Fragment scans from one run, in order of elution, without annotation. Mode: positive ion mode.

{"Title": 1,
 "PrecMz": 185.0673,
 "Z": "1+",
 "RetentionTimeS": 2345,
 "mz_values": [100.9539, 102.8971, 102.9485, 104.9492, 105.0315, 105.9513, 105.9820, 110.9476, 112.9361, 119.9579, 122.9507, 126.9004, 128.9517, 130.9597, 132.9165, 142.9355, 164.9510],
 "intensity_values": [100, 28, 41, 37, 96, 35, 14, 74, 14, 41, 66, 20, 11, 52, 21, 24, 8]}

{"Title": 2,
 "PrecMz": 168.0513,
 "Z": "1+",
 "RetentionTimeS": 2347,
 "mz_values": [100.9182, 100.9521, 101.9917, 108.0926, 108.9624, 115.0327, 137.0712, 140.9359, 144.0034, 160.1851],
 "intensity_values": [10, 100, 12, 9, 54, 10, 20, 22, 13, 10]}

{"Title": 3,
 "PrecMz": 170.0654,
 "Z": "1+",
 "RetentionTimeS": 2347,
 "mz_values": [102.9541, 104.9547, 111.1190, 128.0608, 133.0136, 137.9120, 165.0641],
 "intensity_values": [100, 25, 9, 70, 50, 34, 16]}

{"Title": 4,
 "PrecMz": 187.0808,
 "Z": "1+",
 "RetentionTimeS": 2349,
 "mz_values": [100.9579, 102.9383, 103.9547, 105.0346, 108.0093, 110.9383, 120.9139, 124.9125, 125.0955, 128.9622, 129.0658, 144.1468, 162.9488],
 "intensity_values": [100, 16, 8, 6, 5, 28, 5, 9, 5, 22, 5, 6, 5]}

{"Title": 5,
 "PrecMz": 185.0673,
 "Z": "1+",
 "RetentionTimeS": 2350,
 "mz_values": [100.9553, 101.0755, 102.8882, 104.9040, 104.9537, 104.9771, 110.9326, 116.9865, 120.9496, 128.9595, 132.9687, 134.8921, 144.9327, 150.1725, 180.9052],
 "intensity_values": [100, 5, 13, 16, 12, 14, 28, 10, 30, 5, 5, 2, 2, 2, 2]}

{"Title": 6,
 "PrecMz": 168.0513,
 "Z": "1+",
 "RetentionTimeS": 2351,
 "mz_values": [101.8650, 102.0425, 104.9478, 107.9697, 115.8834, 116.8634, 122.9575, 137.0996, 155.9077],
 "intensity_values": [13, 31, 18, 50, 25, 11, 100, 10, 28]}

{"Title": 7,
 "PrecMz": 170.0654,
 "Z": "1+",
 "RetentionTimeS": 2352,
 "mz_values": [100.5171, 101.1453, 103.4770, 110.9656, 111.2708, 119.3269, 121.2876, 133.8963, 156.6083, 165.0539],
 "intensity_values": [10, 10, 9, 100, 11, 10, 17, 31, 9, 9]}

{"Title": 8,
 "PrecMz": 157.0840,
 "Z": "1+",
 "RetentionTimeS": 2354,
 "mz_values": [101.9630, 119.0821, 120.9510, 126.8968, 154.8282],
 "intensity_values": [32, 7, 100, 10, 8]}

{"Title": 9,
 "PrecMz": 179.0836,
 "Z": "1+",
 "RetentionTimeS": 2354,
 "mz_values": [100.0392, 100.9556, 101.0175, 101.1375, 102.0208, 102.9393, 103.0142, 104.0164, 104.9480, 117.9289, 123.0208, 130.9506, 132.9625, 141.0580, 147.9602],
 "intensity_values": [4, 8, 100, 2, 6, 12, 62, 15, 7, 2, 6, 5, 4, 7, 8]}

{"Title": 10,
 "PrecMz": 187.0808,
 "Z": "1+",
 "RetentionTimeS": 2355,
 "mz_values": [100.9548, 101.9571, 102.0477, 102.9495, 104.9652, 105.0231, 109.9566, 122.9308, 126.9230, 128.8626, 130.9409, 142.9297, 144.9254, 168.9336],
 "intensity_values": [100, 8, 18, 90, 30, 5, 38, 8, 10, 7, 10, 23, 37, 13]}

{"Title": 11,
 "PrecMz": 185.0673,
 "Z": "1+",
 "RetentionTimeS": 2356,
 "mz_values": [100.9590, 101.0177, 101.0775, 101.9503, 104.8972, 104.9681, 105.0117, 105.0922, 111.9079, 123.9351, 133.0708, 138.1159, 168.9280, 172.9453],
 "intensity_values": [100, 5, 5, 30, 15, 58, 4, 4, 5, 5, 6, 4, 17, 12]}

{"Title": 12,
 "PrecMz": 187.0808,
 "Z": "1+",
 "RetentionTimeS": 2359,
 "mz_values": [100.9536, 101.9507, 102.9591, 104.1237, 104.9537, 108.9598, 115.0536, 115.8692, 121.0210, 130.9686, 135.9040, 141.9344, 144.9291, 160.9192, 175.9217],
 "intensity_values": [100, 59, 35, 26, 78, 61, 49, 24, 11, 33, 15, 16, 28, 40, 12]}

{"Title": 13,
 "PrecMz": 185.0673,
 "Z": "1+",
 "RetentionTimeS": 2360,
 "mz_values": [100.9610, 101.0825, 101.8640, 102.8882, 102.9441, 103.9301, 104.9288, 104.9714, 112.9766, 120.9573, 121.9365, 126.9322, 126.9729, 127.8572, 128.9576, 130.9491, 149.9475, 152.8450, 163.9072, 167.0826],
 "intensity_values": [100, 4, 3, 4, 4, 21, 41, 13, 2, 12, 3, 22, 4, 3, 25, 3, 19, 3, 10, 3]}

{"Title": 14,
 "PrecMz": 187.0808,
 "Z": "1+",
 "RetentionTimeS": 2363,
 "mz_values": [100.9570, 101.9563, 103.0511, 103.9537, 104.9390, 105.9553, 106.9698, 108.9573, 112.9644, 115.1556, 120.0823, 120.9652, 122.9260, 124.9580, 126.8536, 127.0691, 128.8742, 130.9551, 138.0963, 144.9328, 182.9058, 184.9064, 185.1959],
 "intensity_values": [100, 9, 12, 25, 23, 23, 9, 28, 58, 6, 5, 10, 9, 20, 7, 7, 14, 16, 6, 26, 5, 20, 5]}

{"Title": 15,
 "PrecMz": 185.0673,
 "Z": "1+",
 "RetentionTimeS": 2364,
 "mz_values": [100.0185, 100.9630, 101.9653, 102.9503, 104.9242, 108.9586, 111.1074, 116.9636, 120.9554, 122.9319, 134.9580, 142.9322, 144.9562, 149.9238, 158.9992, 160.9120, 162.9525, 169.8834, 179.9275],
 "intensity_values": [8, 100, 11, 47, 32, 33, 5, 18, 53, 16, 47, 27, 11, 14, 6, 20, 17, 21, 6]}

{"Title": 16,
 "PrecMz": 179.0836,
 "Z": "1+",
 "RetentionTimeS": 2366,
 "mz_values": [100.9270, 100.9528, 101.0167, 102.0098, 103.0144, 105.0351, 117.0249, 122.9636, 123.0177, 126.9432, 150.9252],
 "intensity_values": [7, 14, 100, 9, 60, 3, 14, 4, 4, 8, 6]}

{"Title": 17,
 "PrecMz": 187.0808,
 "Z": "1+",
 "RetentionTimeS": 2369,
 "mz_values": [100.9592, 101.0882, 103.9562, 112.9692, 114.9591, 117.0538, 118.1296, 118.9196, 124.9556, 132.9620, 133.0174, 142.9192, 142.9828, 143.8453, 145.9370, 151.8563],
 "intensity_values": [100, 6, 99, 37, 12, 25, 5, 36, 5, 44, 5, 17, 5, 5, 5, 5]}

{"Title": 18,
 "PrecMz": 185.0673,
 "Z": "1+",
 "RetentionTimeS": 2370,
 "mz_values": [100.9566, 101.0094, 101.9595, 102.9025, 102.9482, 104.9687, 108.9595, 110.0996, 112.9634, 114.1202, 114.9041, 116.0608, 122.9366, 124.9595, 132.9509, 142.9503, 143.9375, 166.0225],
 "intensity_values": [100, 3, 5, 3, 23, 6, 6, 8, 13, 3, 3, 12, 9, 10, 15, 6, 7, 3]}

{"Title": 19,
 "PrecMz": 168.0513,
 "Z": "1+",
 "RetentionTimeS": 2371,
 "mz_values": [100.9521, 104.9037, 108.9708, 116.8386, 118.9712, 119.9258, 125.0869],
 "intensity_values": [100, 98, 75, 15, 27, 12, 12]}

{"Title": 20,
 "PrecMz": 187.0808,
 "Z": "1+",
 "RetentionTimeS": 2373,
 "mz_values": [100.9579, 103.9562, 104.0850, 105.0329, 112.9974, 119.8548, 121.8745, 122.9378, 125.1192, 126.9262, 128.9582, 132.9058, 155.8534, 171.0051],
 "intensity_values": [100, 48, 13, 23, 5, 14, 12, 7, 5, 5, 8, 9, 4, 5]}

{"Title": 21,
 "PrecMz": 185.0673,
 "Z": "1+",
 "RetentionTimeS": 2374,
 "mz_values": [100.9306, 100.9597, 101.9692, 102.9316, 104.9533, 111.9229, 120.9401, 122.9505, 127.8271, 129.0098, 129.9646, 132.9184, 142.9289, 144.9258, 147.8339, 147.9184, 152.0958],
 "intensity_values": [6, 100, 11, 20, 28, 7, 5, 17, 4, 33, 42, 4, 48, 35, 4, 5, 6]}

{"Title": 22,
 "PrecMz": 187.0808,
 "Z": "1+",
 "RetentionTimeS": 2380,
 "mz_values": [100.9557, 101.0165, 102.0881, 102.9624, 103.9517, 105.9482, 122.9572, 132.9032, 133.0807, 137.0349, 140.9259, 142.9346, 144.9249, 152.0246],
 "intensity_values": [88, 14, 41, 67, 93, 24, 12, 34, 20, 8, 100, 42, 40, 8]}

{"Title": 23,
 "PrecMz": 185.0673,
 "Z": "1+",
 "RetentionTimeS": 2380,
 "mz_values": [100.9555, 101.9567, 102.9608, 102.9901, 104.9526, 108.8902, 130.9581, 135.1331, 150.1096, 157.8056, 161.9941, 174.1256, 181.0362],
 "intensity_values": [100, 8, 13, 3, 8, 3, 19, 10, 2, 4, 2, 2, 3]}

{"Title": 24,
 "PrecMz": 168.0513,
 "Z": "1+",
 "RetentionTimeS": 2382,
 "mz_values": [100.1044, 102.9553, 104.8910, 109.9612, 114.8974, 122.9380, 147.9379, 164.8249],
 "intensity_values": [25, 98, 32, 26, 50, 100, 27, 26]}

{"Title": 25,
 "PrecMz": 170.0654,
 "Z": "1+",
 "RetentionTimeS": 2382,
 "mz_values": [101.0147, 102.9681, 103.9379, 105.0278, 116.9233, 118.9577, 133.0750, 140.9407],
 "intensity_values": [69, 7, 9, 100, 59, 6, 7, 64]}

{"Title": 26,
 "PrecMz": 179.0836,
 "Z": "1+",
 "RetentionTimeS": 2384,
 "mz_values": [100.9335, 101.0151, 103.0118, 103.0886, 103.1368, 105.0070, 106.0650, 107.0470, 114.9533, 116.9944, 121.0778, 123.0241, 130.1022, 144.9277, 145.0554, 145.9724, 158.8715, 162.1030],
 "intensity_values": [10, 100, 63, 5, 2, 10, 24, 7, 23, 9, 3, 11, 3, 5, 9, 2, 6, 8]}

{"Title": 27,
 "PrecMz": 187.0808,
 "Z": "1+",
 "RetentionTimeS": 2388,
 "mz_values": [100.9193, 100.9574, 101.0372, 101.9510, 102.9622, 103.0130, 108.9598, 112.9171, 113.0463, 120.9592, 126.8259, 126.9276, 128.9534, 129.0618, 132.9146, 134.8882, 141.9957, 142.9236, 155.0042, 158.1558, 160.9166, 161.0688, 161.9131, 162.9201, 182.1238],
 "intensity_values": [8, 97, 11, 29, 67, 23, 24, 68, 8, 52, 8, 27, 30, 8, 44, 13, 11, 29, 8, 10, 100, 11, 60, 31, 9]}

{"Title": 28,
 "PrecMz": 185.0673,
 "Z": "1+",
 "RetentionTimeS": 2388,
 "mz_values": [100.9567, 100.9883, 101.9629, 102.9421, 102.9885, 104.0630, 120.9518, 121.0019, 126.9394, 129.9907, 130.0378, 144.9259, 156.9989, 173.8797, 177.2209],
 "intensity_values": [100, 11, 7, 28, 9, 5, 11, 6, 24, 7, 24, 28, 6, 26, 6]}

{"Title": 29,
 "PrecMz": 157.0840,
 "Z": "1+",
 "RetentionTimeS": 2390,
 "mz_values": [102.9523, 104.9648, 105.9558, 125.8757, 138.1562, 142.0512],
 "intensity_values": [57, 58, 100, 32, 25, 66]}

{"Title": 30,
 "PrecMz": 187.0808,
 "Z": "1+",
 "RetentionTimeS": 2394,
 "mz_values": [100.9570, 101.0229, 102.0302, 102.9452, 104.1073, 107.9740, 139.9572, 141.9209, 144.9255, 152.0109, 160.9218],
 "intensity_values": [100, 4, 8, 21, 5, 4, 15, 6, 21, 4, 27]}

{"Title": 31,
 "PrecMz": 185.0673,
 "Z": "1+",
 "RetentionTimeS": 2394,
 "mz_values": [100.8813, 100.9581, 101.0276, 101.0807, 102.8886, 102.9586, 103.0117, 103.9576, 106.9691, 120.1055, 120.9475, 122.9588, 130.9481, 142.9206, 145.9269, 147.9221, 156.0875],
 "intensity_values": [6, 100, 3, 3, 18, 14, 2, 23, 13, 3, 18, 9, 17, 4, 15, 3, 16]}

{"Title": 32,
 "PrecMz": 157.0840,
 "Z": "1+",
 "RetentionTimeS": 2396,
 "mz_values": [120.9475, 122.9462, 128.8679, 143.0604],
 "intensity_values": [100, 13, 7, 58]}

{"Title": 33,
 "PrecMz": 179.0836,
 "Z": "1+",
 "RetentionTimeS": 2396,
 "mz_values": [100.9538, 101.0177, 101.0716, 102.0180, 103.0149, 103.1338, 106.9857, 117.0533, 120.0792, 126.9916, 129.0567, 138.9112, 142.9218, 144.9326, 160.9196, 164.9149],
 "intensity_values": [24, 100, 2, 9, 55, 2, 9, 6, 13, 9, 10, 4, 7, 4, 10, 16]}

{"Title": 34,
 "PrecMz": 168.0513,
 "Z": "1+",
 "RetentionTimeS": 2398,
 "mz_values": [102.9542, 104.9496, 110.8457, 119.0139, 124.9582, 128.9588, 132.9102],
 "intensity_values": [100, 35, 8, 9, 33, 37, 27]}

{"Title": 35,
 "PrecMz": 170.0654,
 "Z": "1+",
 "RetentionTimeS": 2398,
 "mz_values": [101.8935, 102.0091, 117.0424, 122.1052, 124.9314, 125.9635, 126.1027, 128.0465, 129.0685, 144.0070, 162.1638],
 "intensity_values": [8, 40, 77, 11, 10, 100, 8, 11, 30, 6, 9]}

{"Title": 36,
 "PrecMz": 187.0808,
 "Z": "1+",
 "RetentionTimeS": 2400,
 "mz_values": [100.9545, 101.0228, 101.0804, 101.9586, 102.9417, 102.9782, 103.0549, 103.9533, 104.9471, 108.9580, 117.9266, 127.0196, 141.9064, 144.9428, 145.8718, 152.9314, 158.0539, 160.9149, 174.8941, 182.9077],
 "intensity_values": [100, 8, 7, 15, 32, 8, 58, 28, 15, 7, 11, 13, 37, 10, 6, 15, 5, 8, 11, 6]}

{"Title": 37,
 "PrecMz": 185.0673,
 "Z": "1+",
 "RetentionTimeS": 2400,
 "mz_values": [100.0832, 100.9567, 101.0804, 104.8893, 109.8434, 111.0362, 114.9134, 117.0272, 120.9530, 124.9415, 129.9618, 132.9120, 132.9681, 138.9494, 142.9373, 144.9228, 164.9989, 177.8755],
 "intensity_values": [4, 100, 5, 10, 4, 26, 16, 14, 20, 8, 23, 6, 20, 21, 13, 5, 33, 5]}

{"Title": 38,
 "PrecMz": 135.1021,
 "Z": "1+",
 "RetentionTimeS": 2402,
 "mz_values": [113.1008, 117.6016, 121.0874, 121.1391, 130.4289, 130.4568],
 "intensity_values": [6, 6, 100, 7, 6, 6]}

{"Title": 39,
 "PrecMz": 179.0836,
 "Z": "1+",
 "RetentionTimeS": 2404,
 "mz_values": [100.9331, 101.0184, 101.1084, 101.1380, 102.0144, 103.0122, 103.0997, 104.0083, 120.9334, 120.9697, 133.9019, 157.8971, 161.9141],
 "intensity_values": [7, 100, 2, 6, 6, 47, 2, 6, 3, 12, 6, 6, 10]}

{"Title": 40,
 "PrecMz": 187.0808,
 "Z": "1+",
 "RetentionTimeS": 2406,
 "mz_values": [100.9595, 101.0458, 101.0832, 103.9542, 105.1318, 113.9141, 114.0403, 117.1079, 122.9493, 127.9422, 129.9578, 143.9382, 160.9176, 161.9171, 177.9205],
 "intensity_values": [100, 2, 3, 8, 2, 9, 2, 3, 3, 12, 22, 3, 21, 7, 8]}

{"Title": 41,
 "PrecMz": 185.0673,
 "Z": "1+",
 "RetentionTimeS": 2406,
 "mz_values": [100.1072, 100.9540, 101.0718, 102.9465, 106.1146, 106.9689, 112.9702, 119.9685, 122.9612, 124.9527, 126.9348, 127.0709, 142.9215, 144.9249],
 "intensity_values": [3, 100, 3, 4, 3, 11, 7, 5, 31, 12, 11, 4, 7, 13]}

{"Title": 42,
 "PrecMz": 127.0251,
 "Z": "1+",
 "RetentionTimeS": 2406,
 "mz_values": [102.0458, 102.1768, 104.9635, 106.6748, 117.2411, 122.9629, 124.7282],
 "intensity_values": [100, 23, 27, 13, 13, 74, 14]}

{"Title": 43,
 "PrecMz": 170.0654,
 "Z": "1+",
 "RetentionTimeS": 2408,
 "mz_values": [102.9407, 103.0597, 115.9062, 120.9629, 122.9456, 130.9582, 140.8815, 151.0760, 151.9759, 160.0330],
 "intensity_values": [48, 6, 7, 100, 33, 25, 6, 7, 10, 7]}

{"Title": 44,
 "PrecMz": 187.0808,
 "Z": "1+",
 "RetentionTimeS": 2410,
 "mz_values": [100.9597, 101.0851, 101.9578, 102.9602, 103.9537, 106.1040, 106.9043, 106.9641, 109.1020, 112.9637, 112.9836, 122.9354, 126.9097, 134.9802, 144.9247, 160.9182, 163.1769, 170.9824],
 "intensity_values": [98, 6, 16, 62, 100, 6, 28, 12, 14, 18, 12, 10, 6, 10, 21, 24, 7, 6]}

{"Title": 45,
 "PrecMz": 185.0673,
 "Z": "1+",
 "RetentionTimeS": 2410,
 "mz_values": [100.9537, 101.0568, 101.9515, 104.9757, 105.9573, 106.9692, 120.9543, 121.0210, 180.9245],
 "intensity_values": [100, 43, 12, 10, 33, 11, 49, 5, 8]}

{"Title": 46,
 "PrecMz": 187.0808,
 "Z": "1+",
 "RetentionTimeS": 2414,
 "mz_values": [100.9569, 101.9614, 104.8964, 104.9486, 111.9181, 115.0021, 116.9670, 120.9687, 122.9290, 122.9489, 123.0382, 126.9328, 130.9571, 130.9797, 133.0180, 135.9229, 153.8159, 155.8971, 181.0225],
 "intensity_values": [94, 61, 52, 100, 46, 10, 47, 17, 47, 47, 15, 37, 22, 10, 50, 15, 12, 12, 18]}

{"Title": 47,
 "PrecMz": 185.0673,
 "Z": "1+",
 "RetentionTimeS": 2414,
 "mz_values": [100.9557, 101.0276, 101.9489, 102.9320, 103.0120, 103.9299, 111.9692, 113.0361, 113.0887, 120.9485, 122.9603, 125.8735, 129.9618, 141.0529, 141.9300, 143.9306, 161.0414, 173.9592],
 "intensity_values": [100, 4, 3, 11, 9, 8, 12, 25, 3, 18, 21, 3, 27, 3, 3, 8, 4, 3]}

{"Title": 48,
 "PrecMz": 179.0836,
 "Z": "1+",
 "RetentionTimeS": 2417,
 "mz_values": [101.0181, 101.1379, 102.0169, 103.0131, 104.9463, 105.0063, 106.9647, 112.9611, 117.0514, 127.0521],
 "intensity_values": [100, 3, 12, 45, 7, 3, 2, 4, 3, 3]}

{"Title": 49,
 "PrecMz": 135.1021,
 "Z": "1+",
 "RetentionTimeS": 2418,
 "mz_values": [100.0586, 108.0849, 111.9472, 121.0845, 133.1627],
 "intensity_values": [7, 7, 9, 100, 7]}

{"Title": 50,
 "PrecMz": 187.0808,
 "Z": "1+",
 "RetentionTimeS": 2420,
 "mz_values": [100.9584, 101.0199, 101.9515, 102.9525, 103.9568, 104.9409, 104.9629, 105.0071, 116.9659, 119.8400, 142.9312, 166.9281, 167.9664, 173.9277],
 "intensity_values": [97, 82, 33, 100, 64, 69, 41, 10, 26, 10, 26, 26, 10, 9]}

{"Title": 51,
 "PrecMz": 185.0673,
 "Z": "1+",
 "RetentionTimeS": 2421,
 "mz_values": [100.0986, 100.9556, 101.0201, 101.0785, 102.9341, 102.9552, 103.9544, 104.9757, 110.9580, 112.0690, 115.0542, 120.9504, 122.9422, 125.0955, 127.9274, 132.1441, 133.0295, 140.1482, 161.1578, 168.9961, 170.9297, 171.2216, 180.9130],
 "intensity_values": [3, 100, 41, 4, 14, 10, 8, 11, 32, 11, 45, 37, 7, 4, 4, 3, 12, 3, 4, 5, 6, 3, 11]}

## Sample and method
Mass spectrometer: 6530 QTOF/MS
Run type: blank
Study: sildenafil citrate in vitro metabolism data at human, rat, mouse, monkey, dog microsome
Keywords: sildenafil, liver microsome, metabolite, metabolism
